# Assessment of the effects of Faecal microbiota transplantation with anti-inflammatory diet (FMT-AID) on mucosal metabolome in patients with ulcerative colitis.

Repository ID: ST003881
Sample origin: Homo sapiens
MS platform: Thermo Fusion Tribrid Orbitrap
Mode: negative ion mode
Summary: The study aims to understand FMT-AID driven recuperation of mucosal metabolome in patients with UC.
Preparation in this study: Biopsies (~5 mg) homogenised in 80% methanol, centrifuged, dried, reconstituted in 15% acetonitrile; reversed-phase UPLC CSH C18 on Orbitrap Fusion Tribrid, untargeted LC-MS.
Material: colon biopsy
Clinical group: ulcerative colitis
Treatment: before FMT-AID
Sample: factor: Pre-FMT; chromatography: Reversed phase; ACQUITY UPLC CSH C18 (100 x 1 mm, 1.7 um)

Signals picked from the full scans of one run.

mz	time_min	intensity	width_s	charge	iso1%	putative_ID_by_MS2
410.222	9.49	6.1e5	7	1	22
437.240	9.49	3.9e5	9	1	23
506.196	9.52	6.3e5	11	1	27
207.139	9.52	1.7e5	7	-	-
91.003	9.55	4.2e6	23	-	-
293.176	9.58	3.1e6	9	1	19
130.944	9.58	1.6e6	53	-	-
309.171	9.58	1.1e6	7	1	18	C17H25O5-
239.129	9.58	2.8e5	7	1	13	C13H19O4-
361.163	9.58	1.4e5	7	-	-
377.233	9.61	1.7e5	7	1	21	C22H33O5-
320.223	9.61	1.5e5	7	-	-	C19H30NO3-
333.207	9.64	1.1e6	7	1	21
227.129	9.64	1.4e5	11	1	14
315.197	9.64	1.4e5	7	-	-
397.061	9.67	1.8e7	46	1	21
187.134	9.67	5.3e5	9	1	11	C10H19O3-
243.160	9.67	5.3e5	7	1	13
451.270	9.67	4.4e5	7	1	26	C25H39O7-
405.264	9.67	4.3e5	7	1	26
395.244	9.70	1.0e6	7	1	22	C22H35O6-
379.249	9.70	1.0e6	7	1	23	1a,1b-dihomo-PGE2 (LMFA03010155), C22H36O5 [M-H]-
465.049	9.70	2.9e5	39	1	19
345.228	9.70	2.4e5	5	-	-	C18H33O6-
431.221	9.70	1.6e5	5	-	-
399.202	9.70	1.3e5	7	1	19
568.362	9.73	3.9e5	27	1	29
194.082	9.73	2.9e5	11	-	-
453.286	9.73	1.7e5	7	1	26
263.165	9.73	1.6e5	7	-	-
270.208	9.73	1.3e5	7	-	-
435.250	9.79	1.1e7	7	1	26	C23H35N2O6-
471.227	9.79	5.4e5	5	1	24
291.160	9.79	2.8e5	7	1	16	C17H23O4-
215.165	9.82	3.2e5	9	-	-	C12H23O3-
390.240	9.85	3.7e5	7	1	20	C21H32N3O4-
433.234	9.85	3.5e5	9	1	26
267.124	9.85	1.8e5	5	-	-
327.233	9.88	8.7e5	21	1	25
267.114	9.88	1.5e5	9	-	-
